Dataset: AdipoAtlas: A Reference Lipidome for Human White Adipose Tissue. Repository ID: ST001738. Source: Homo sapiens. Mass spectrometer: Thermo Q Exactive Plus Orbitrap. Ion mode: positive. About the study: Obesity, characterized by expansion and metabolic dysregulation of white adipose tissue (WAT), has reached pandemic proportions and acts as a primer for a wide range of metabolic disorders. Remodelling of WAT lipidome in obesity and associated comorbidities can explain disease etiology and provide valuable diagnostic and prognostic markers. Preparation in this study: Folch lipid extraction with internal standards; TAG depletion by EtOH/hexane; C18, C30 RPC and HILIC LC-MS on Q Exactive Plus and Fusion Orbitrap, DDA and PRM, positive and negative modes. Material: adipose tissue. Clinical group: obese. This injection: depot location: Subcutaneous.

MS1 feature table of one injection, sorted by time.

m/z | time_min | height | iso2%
406.771 | 1.11 | 3.3e5 | -
432.325 | 1.11 | 2.8e5 | -
937.662 | 1.11 | 2.5e5 | -
474.255 | 1.11 | 2.4e5 | -
245.079 | 1.11 | 2.4e5 | -
286.201 | 1.12 | 3.7e5 | -
456.281 | 1.12 | 3.7e5 | -
404.293 | 1.13 | 1.8e6 | -
192.123 | 1.13 | 8.6e5 | -
718.531 | 1.13 | 6.1e5 | -
286.186 | 1.13 | 5.9e5 | -
161.065 | 1.13 | 5.0e5 | -
634.947 | 1.13 | 3.6e5 | -
189.055 | 1.13 | 3.3e5 | -
300.190 | 1.13 | 2.9e5 | -
402.270 | 1.14 | 8.3e5 | -
467.346 | 1.14 | 7.6e5 | -
678.973 | 1.14 | 6.9e5 | -
216.069 | 1.14 | 5.0e5 | -
947.634 | 1.14 | 3.8e5 | -
319.227 | 1.14 | 3.6e5 | -
418.811 | 1.14 | 3.5e5 | -
916.151 | 1.14 | 3.2e5 | -
271.092 | 1.14 | 2.5e5 | -
358.202 | 1.14 | 2.9e6 | -
560.365 | 1.14 | 1.5e6 | -
295.217 | 1.14 | 1.3e6 | -
692.989 | 1.14 | 5.4e5 | -
439.351 | 1.14 | 5.3e5 | -
470.795 | 1.14 | 5.1e5 | -
422.775 | 1.14 | 3.9e5 | -
423.026 | 1.14 | 3.7e5 | -
430.255 | 1.14 | 3.4e5 | -
246.207 | 1.15 | 2.8e6 | -
397.304 | 1.15 | 1.8e6 | -
414.296 | 1.15 | 8.5e5 | -
454.839 | 1.15 | 7.3e5 | -
235.129 | 1.15 | 3.7e5 | -
563.365 | 1.15 | 3.6e5 | -
455.309 | 1.15 | 2.9e5 | -
518.281 | 1.15 | 2.8e5 | -
974.662 | 1.15 | 2.7e5 | -
562.308 | 1.15 | 2.6e5 | -
269.160 | 1.16 | 8.7e5 | -
445.274 | 1.16 | 6.7e5 | -
233.165 | 1.16 | 6.4e5 | -
788.552 | 1.16 | 5.0e5 | -
518.318 | 1.16 | 4.9e5 | -
446.750 | 1.16 | 4.7e5 | -
828.544 | 1.16 | 4.1e5 | -
439.314 | 1.16 | 2.8e5 | -
918.600 | 1.17 | 1.8e6 | -
810.558 | 1.17 | 1.1e6 | -
446.260 | 1.17 | 1.1e6 | -
678.471 | 1.17 | 8.8e5 | -
466.390 | 1.17 | 8.7e5 | -
776.574 | 1.17 | 7.7e5 | -
946.631 | 1.17 | 6.3e5 | -
294.160 | 1.17 | 5.6e5 | -
418.265 | 1.17 | 5.0e5 | -
704.516 | 1.17 | 4.4e5 | -
512.278 | 1.17 | 4.2e5 | -
459.804 | 1.17 | 3.9e5 | -
469.821 | 1.17 | 3.8e5 | -
916.655 | 1.17 | 3.6e5 | -
404.813 | 1.17 | 3.2e5 | -
693.490 | 1.17 | 3.0e5 | -
513.388 | 1.17 | 2.7e5 | -
848.558 | 1.17 | 2.6e5 | -
338.422 | 1.17 | 2.6e5 | -
796.542 | 1.17 | 2.5e5 | -
504.302 | 1.18 | 2.8e6 | -
540.426 | 1.18 | 2.1e6 | -
568.458 | 1.18 | 1.3e6 | -
454.338 | 1.18 | 1.2e6 | -
452.374 | 1.18 | 4.3e5 | -
301.216 | 1.18 | 3.4e5 | -
425.335 | 1.18 | 3.1e5 | -
328.212 | 1.19 | 1.2e6 | -
227.128 | 1.19 | 7.4e5 | -
313.237 | 1.19 | 5.5e5 | -
169.122 | 1.19 | 4.7e5 | -
531.871 | 1.19 | 3.9e5 | -
317.269 | 1.19 | 3.9e5 | -
215.089 | 1.19 | 3.4e5 | -
277.216 | 1.19 | 2.9e5 | -
328.321 | 1.19 | 2.7e5 | -
303.232 | 1.19 | 2.4e5 | -
330.228 | 1.20 | 5.4e5 | -
181.122 | 1.20 | 4.4e5 | -
468.971 | 1.20 | 4.2e5 | -
267.196 | 1.20 | 4.2e5 | -
334.295 | 1.20 | 4.0e5 | -
309.206 | 1.20 | 3.8e5 | -
356.243 | 1.20 | 3.4e5 | -
225.149 | 1.20 | 3.2e5 | -
890.641 | 1.20 | 3.0e5 | -
213.149 | 1.20 | 3.0e5 | -
576.359 | 1.20 | 2.9e5 | -
251.164 | 1.20 | 2.8e5 | -
227.164 | 1.20 | 2.8e5 | -
299.201 | 1.20 | 2.6e5 | -
302.233 | 1.20 | 2.3e5 | -
227.176 | 1.21 | 2.0e6 | -
518.362 | 1.21 | 1.1e6 | -
700.484 | 1.21 | 1.0e6 | -
427.310 | 1.21 | 8.2e5 | -
297.243 | 1.21 | 7.9e5 | -
565.381 | 1.21 | 6.4e5 | -
269.211 | 1.21 | 5.2e5 | -
351.981 | 1.21 | 5.1e5 | -
836.585 | 1.21 | 4.7e5 | -
299.258 | 1.21 | 4.6e5 | -
790.588 | 1.21 | 4.6e5 | -
254.212 | 1.21 | 4.1e5 | -
706.502 | 1.21 | 4.0e5 | -
333.167 | 1.21 | 3.9e5 | -
441.325 | 1.21 | 3.8e5 | -
241.180 | 1.21 | 3.7e5 | -
239.164 | 1.21 | 3.3e5 | -
317.211 | 1.21 | 3.3e5 | -
710.417 | 1.21 | 3.2e5 | -
283.190 | 1.21 | 2.9e5 | -
285.206 | 1.21 | 2.9e5 | -
762.558 | 1.21 | 2.8e5 | -
308.207 | 1.21 | 2.8e5 | -
209.117 | 1.21 | 2.7e5 | -
293.211 | 1.21 | 2.6e5 | -
804.532 | 1.21 | 2.4e5 | -
254.102 | 1.21 | 2.3e5 | -
404.311 | 1.21 | 7.6e5 | -
281.248 | 1.21 | 5.1e5 | -
454.803 | 1.21 | 2.7e5 | -
199.133 | 1.21 | 2.6e5 | -
281.175 | 1.21 | 2.4e5 | -
273.084 | 1.22 | 2.5e6 | -
185.117 | 1.22 | 1.6e6 | -
272.222 | 1.22 | 8.5e5 | -
914.536 | 1.22 | 6.1e5 | -
213.017 | 1.22 | 4.5e5 | -
344.215 | 1.22 | 4.1e5 | -
239.994 | 1.22 | 4.0e5 | -
155.107 | 1.22 | 3.8e5 | -
215.128 | 1.22 | 3.7e5 | -
344.208 | 1.22 | 2.8e5 | -
159.028 | 1.23 | 1.6e6 | -
835.582 | 1.23 | 1.6e6 | -
433.205 | 1.23 | 1.0e6 | -
436.328 | 1.23 | 9.5e5 | -
518.863 | 1.23 | 9.5e5 | -
461.364 | 1.23 | 9.1e5 | -
182.093 | 1.23 | 8.7e5 | -
542.239 | 1.23 | 8.6e5 | -
862.608 | 1.23 | 8.3e5 | -
531.369 | 1.23 | 6.9e5 | -
715.002 | 1.23 | 5.8e5 | -
417.793 | 1.23 | 5.6e5 | -
344.239 | 1.23 | 5.3e5 | -
382.295 | 1.23 | 5.1e5 | -
632.349 | 1.23 | 5.1e5 | -
350.207 | 1.23 | 4.9e5 | -
261.017 | 1.23 | 4.8e5 | -
207.099 | 1.23 | 4.6e5 | -
729.017 | 1.23 | 4.1e5 | -
428.784 | 1.23 | 3.8e5 | -
353.153 | 1.23 | 3.8e5 | -
992.710 | 1.23 | 3.7e5 | -
762.521 | 1.23 | 3.3e5 | -
390.296 | 1.23 | 3.3e5 | -
990.658 | 1.23 | 3.1e5 | -
196.097 | 1.23 | 2.9e5 | -
175.002 | 1.23 | 2.8e5 | -
257.175 | 1.23 | 2.7e5 | -
920.607 | 1.23 | 2.6e5 | -
742.025 | 1.23 | 2.6e5 | -
960.177 | 1.23 | 2.5e5 | -
175.072 | 1.23 | 2.5e5 | -
373.326 | 1.23 | 2.4e5 | -
314.306 | 1.23 | 2.3e5 | -
854.584 | 1.24 | 5.2e5 | -
467.284 | 1.24 | 5.2e5 | -
258.207 | 1.24 | 3.0e5 | -
201.112 | 1.24 | 2.9e5 | -
184.133 | 1.24 | 2.5e5 | -
471.297 | 1.24 | 2.5e5 | -
763.537 | 1.24 | 2.4e5 | -
994.726 | 1.25 | 5.1e5 | -
236.149 | 1.25 | 4.5e5 | -
751.030 | 1.25 | 4.4e5 | -
701.488 | 1.25 | 4.2e5 | -
309.170 | 1.25 | 3.4e5 | -
937.662 | 1.25 | 3.0e5 | -
419.317 | 1.26 | 2.1e6 | -
972.734 | 1.26 | 1.2e6 | -
372.322 | 1.26 | 1.0e6 | -
372.259 | 1.26 | 1.0e6 | -
604.391 | 1.26 | 7.6e5 | -
714.500 | 1.26 | 7.4e5 | -
506.457 | 1.26 | 6.2e5 | -
476.853 | 1.26 | 5.4e5 | -
